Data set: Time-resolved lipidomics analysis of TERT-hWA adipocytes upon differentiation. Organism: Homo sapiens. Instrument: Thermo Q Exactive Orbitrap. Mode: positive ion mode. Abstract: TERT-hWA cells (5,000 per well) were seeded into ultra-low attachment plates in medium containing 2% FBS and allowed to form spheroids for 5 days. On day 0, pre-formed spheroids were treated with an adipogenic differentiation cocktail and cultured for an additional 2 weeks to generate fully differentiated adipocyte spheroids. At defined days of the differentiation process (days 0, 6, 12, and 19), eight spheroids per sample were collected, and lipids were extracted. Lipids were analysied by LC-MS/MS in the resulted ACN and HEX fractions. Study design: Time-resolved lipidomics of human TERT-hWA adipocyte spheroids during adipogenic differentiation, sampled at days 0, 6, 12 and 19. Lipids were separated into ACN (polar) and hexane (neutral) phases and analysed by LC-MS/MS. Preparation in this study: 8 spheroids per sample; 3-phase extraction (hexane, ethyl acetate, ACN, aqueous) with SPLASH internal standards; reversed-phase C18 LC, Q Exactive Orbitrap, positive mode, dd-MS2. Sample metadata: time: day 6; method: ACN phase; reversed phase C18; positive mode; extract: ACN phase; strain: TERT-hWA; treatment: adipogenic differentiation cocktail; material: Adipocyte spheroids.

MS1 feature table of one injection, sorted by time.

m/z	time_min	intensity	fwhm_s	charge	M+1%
279.1433	27.12	4.6e4	21	-	-
330.1700	27.16	9.1e4	728	-	-
253.1207	27.16	5.4e4	16	-	-
497.3982	27.16	5.2e4	29	-	-
300.2021	27.20	1.5e5	1139	-	-
277.1416	27.20	1.3e5	595	-	-
304.1757	27.20	1.2e5	603	-	-
411.1727	27.20	1.2e5	667	-	-
331.2234	27.20	9.9e4	1034	-	-
316.1753	27.20	8.5e4	744	-	-
281.0997	27.20	5.3e4	16	-	-
585.4770	27.20	4.6e4	13	-	-
329.1948	27.20	4.5e4	16	-	-
400.2334	27.29	9.4e4	653	-	-
536.8036	27.29	5.7e4	21	-	-
462.1471	27.29	5.5e4	34	-	-
389.1122	27.29	4.8e4	29	-	-
387.1360	27.34	5.9e4	209	-	-
659.5138	27.34	4.6e4	16	-	-
253.2163	27.38	9.3e4	794	-	-
638.6569	27.38	6.7e4	114	-	-
332.8400	27.38	6.1e4	109	-	-
278.1601	27.38	5.5e4	74	-	-
391.3059	27.38	4.5e4	40	-	-
276.8787	27.43	8.7e4	959	-	-
531.4779	27.43	8.2e4	393	-	-
322.2956	27.43	6.0e4	37	-	-
307.3042	27.43	5.3e4	40	-	-
320.8715	27.47	1.1e5	180	-	-
377.3266	27.47	8.2e4	922	-	-
310.2004	27.47	7.9e4	664	-	-
626.2124	27.47	6.8e4	436	-	-
291.8716	27.47	6.5e4	143	-	-
560.4238	27.47	5.6e4	13	-	-
304.2123	27.47	5.5e4	109	-	-
305.2454	27.47	5.5e4	24	-	-
360.2015	27.47	5.2e4	32	-	-
363.3109	27.47	4.9e4	40	-	-
378.3215	27.47	4.6e4	21	-	-
251.2005	27.51	1.3e5	730	-	-
433.3317	27.51	1.2e5	507	-	-
332.9993	27.51	1.2e5	637	-	-
407.2794	27.51	7.5e4	473	-	-
283.1755	27.51	6.2e4	178	-	-
330.2640	27.51	6.0e4	231	-	-
460.3063	27.51	5.7e4	56	-	-
405.2640	27.51	5.6e4	61	-	-
765.5783	27.56	1.2e5	507	-	-
288.2171	27.56	7.2e4	249	-	-
301.9883	27.56	7.0e4	69	-	-
311.2947	27.56	6.9e4	234	-	-
279.1942	27.56	6.0e4	175	-	-
493.4448	27.56	6.0e4	85	-	-
286.1651	27.56	5.8e4	111	-	-
372.2168	27.56	4.5e4	19	-	-
422.3267	27.60	1.5e5	773	-	-
378.2127	27.60	1.4e5	552	-	-
388.8593	27.60	7.6e4	207	-	-
326.2543	27.60	6.7e4	114	-	-
456.2303	27.60	6.0e4	104	-	-
555.1773	27.60	5.8e4	66	-	-
286.2743	27.60	5.0e4	45	-	-
334.2951	27.60	4.8e4	42	-	-
293.1729	27.65	1.3e5	709	-	-
347.8903	27.65	1.0e5	233	-	-
273.1390	27.65	6.6e4	74	-	-
269.0744	27.65	5.6e4	85	-	-
384.3474	27.65	5.0e4	21	-	-
325.2924	27.65	4.9e4	61	-	-
290.1601	27.69	1.1e5	688	-	-
306.1913	27.69	8.8e4	863	-	-
286.2016	27.69	7.5e4	1018	-	-
257.2113	27.69	5.9e4	53	-	-
289.1776	27.69	5.8e4	148	-	-
628.1937	27.69	5.7e4	24	-	-
290.9525	27.69	5.6e4	154	-	-
389.1122	27.69	5.5e4	27	-	-
256.1757	27.73	9.9e4	723	-	-
268.1756	27.73	8.3e4	938	-	-
258.1704	27.73	7.4e4	1148	-	-
594.6024	27.73	6.5e4	146	-	-
328.2485	27.73	6.5e4	154	-	-
391.3110	27.73	5.9e4	276	-	-
297.2056	27.73	5.3e4	85	-	-
371.8852	27.73	4.8e4	29	-	-
332.2066	27.78	1.4e5	712	-	-
255.1958	27.78	1.2e5	799	-	-
386.9189	27.78	7.5e4	231	-	-
322.8686	27.78	6.5e4	164	-	-
405.8494	27.78	4.9e4	21	-	-
334.1862	27.82	1.5e5	576	-	-
333.3000	27.82	1.1e5	970	-	-
290.2773	27.82	5.3e4	50	-	-
338.3419	27.82	4.9e4	13	-	-
335.2214	27.87	1.4e5	733	-	-
281.1652	27.87	1.2e5	550	-	-
290.1960	27.87	6.6e4	74	-	-
349.2371	27.87	6.5e4	226	-	-
364.1753	27.87	5.9e4	72	-	-
355.1733	27.87	5.7e4	101	-	-
253.1206	27.87	5.5e4	16	-	-
257.1902	27.91	1.3e5	619	-	-
271.1531	27.91	1.0e5	858	-	-
264.9101	27.91	8.9e4	204	-	-
557.4459	27.91	8.0e4	909	-	-
303.9851	27.91	7.2e4	361	-	-
538.1463	27.91	6.5e4	88	-	-
330.1912	27.91	6.1e4	42	-	-
360.2014	27.91	5.7e4	32	-	-
274.1714	27.91	5.1e4	24	-	-
395.3564	27.96	1.4e5	1002	-	-
281.2476	27.96	1.3e5	837	-	-
262.1652	27.96	1.2e5	807	-	-
270.2794	27.96	1.1e5	893	-	-
265.1420	27.96	9.9e4	778	-	-
321.2405	27.96	7.9e4	563	-	-
298.2458	27.96	7.2e4	518	-	-
391.2582	27.96	6.7e4	640	-	-
381.3411	27.96	6.5e4	407	-	-
371.1014	27.96	5.9e4	64	-	-
287.1476	27.96	4.9e4	40	-	-
336.2019	28.00	1.3e5	624	-	-
338.2321	28.00	8.1e4	627	-	-
283.1902	28.00	8.0e4	754	-	-
319.2845	28.00	6.9e4	178	-	-
300.2169	28.00	6.6e4	104	-	-
408.3322	28.00	5.3e4	27	-	-
415.3166	28.00	5.0e4	21	-	-
563.8223	28.00	4.7e4	19	-	-
297.1688	28.04	9.3e4	752	-	-
615.4879	28.04	9.0e4	680	-	-
456.8472	28.04	7.3e4	276	-	-
402.3580	28.04	6.1e4	122	-	-
384.3471	28.04	5.8e4	40	-	-
462.1468	28.04	5.7e4	42	-	-
280.1756	28.04	5.2e4	32	-	-
391.2636	28.04	5.1e4	40	-	-
323.1824	28.04	4.7e4	24	-	-
302.1965	28.09	1.1e5	1316	-	-
286.2380	28.09	7.7e4	1187	-	-
400.2974	28.09	7.6e4	563	-	-
380.2798	28.13	1.5e5	515	-	-
479.3934	28.13	1.1e5	507	-	-
341.0938	28.13	7.2e4	390	-	-
322.2228	28.13	4.7e4	29	-	-
316.2120	28.18	6.1e4	561	-	-
364.2334	28.22	8.5e4	741	-	-
334.3316	28.22	5.5e4	16	-	-
307.3042	28.22	5.2e4	19	-	-
670.8378	28.22	4.8e4	13	-	-
289.9318	28.27	1.4e5	305	-	-
293.1961	28.27	9.2e4	837	-	-
261.1312	28.27	5.8e4	58	-	-
422.2902	28.31	9.8e4	845	-	-
538.1640	28.31	6.5e4	520	-	-
302.1590	28.31	5.8e4	42	-	-
339.1783	28.31	5.7e4	40	-	-
261.2427	28.35	1.3e5	741	-	-
297.2791	28.35	7.0e4	409	-	-
305.1721	28.35	6.3e4	37	-	-
329.2107	28.35	5.1e4	21	-	-
366.2641	28.40	1.3e5	473	-	-
344.1048	28.40	1.3e5	1305	-	-
284.2667	28.40	1.1e5	1018	-	-
332.8971	28.40	8.3e4	284	-	-
392.2287	28.40	7.8e4	433	-	-
353.2303	28.40	6.3e4	13	-	-
284.3314	28.40	5.9e4	50	-	-
334.8371	28.40	5.8e4	53	-	-
274.8816	28.44	1.2e5	813	-	-
328.2483	28.44	7.1e4	48	-	-
346.0319	28.44	6.7e4	127	-	-
359.2057	28.44	5.2e4	13	-	-
483.8656	28.44	5.1e4	19	-	-
470.2463	28.49	1.1e5	536	-	-
305.2454	28.49	6.2e4	58	-	-
285.2060	28.49	5.7e4	19	-	-
300.2536	28.49	5.2e4	37	-	-
292.1756	28.49	5.0e4	42	-	-
374.2176	28.49	4.9e4	32	-	-
278.2693	28.53	8.2e4	994	-	-
415.8778	28.53	5.5e4	45	-	-
290.2772	28.53	5.0e4	37	-	-
257.1748	28.57	6.6e4	196	-	-
513.4197	28.62	9.8e4	675	-	-
460.3059	28.62	5.0e4	19	-	-
352.2481	28.66	1.4e5	534	-	-
288.1807	28.66	1.2e5	730	-	-
386.2325	28.66	5.6e4	24	-	-
256.1547	28.66	4.9e4	26	-	-
313.2738	28.71	1.1e5	707	-	-
260.1496	28.71	9.9e4	800	-	-
381.3411	28.71	7.0e4	109	-	-
306.2426	28.71	6.3e4	53	-	-
400.8846	28.71	6.3e4	183	-	-
280.1755	28.71	4.8e4	21	-	-
327.1784	28.75	1.1e5	608	-	-
355.1733	28.75	6.5e4	58	-	-
257.2113	28.75	6.0e4	71	-	-
371.8850	28.75	5.3e4	24	-	-
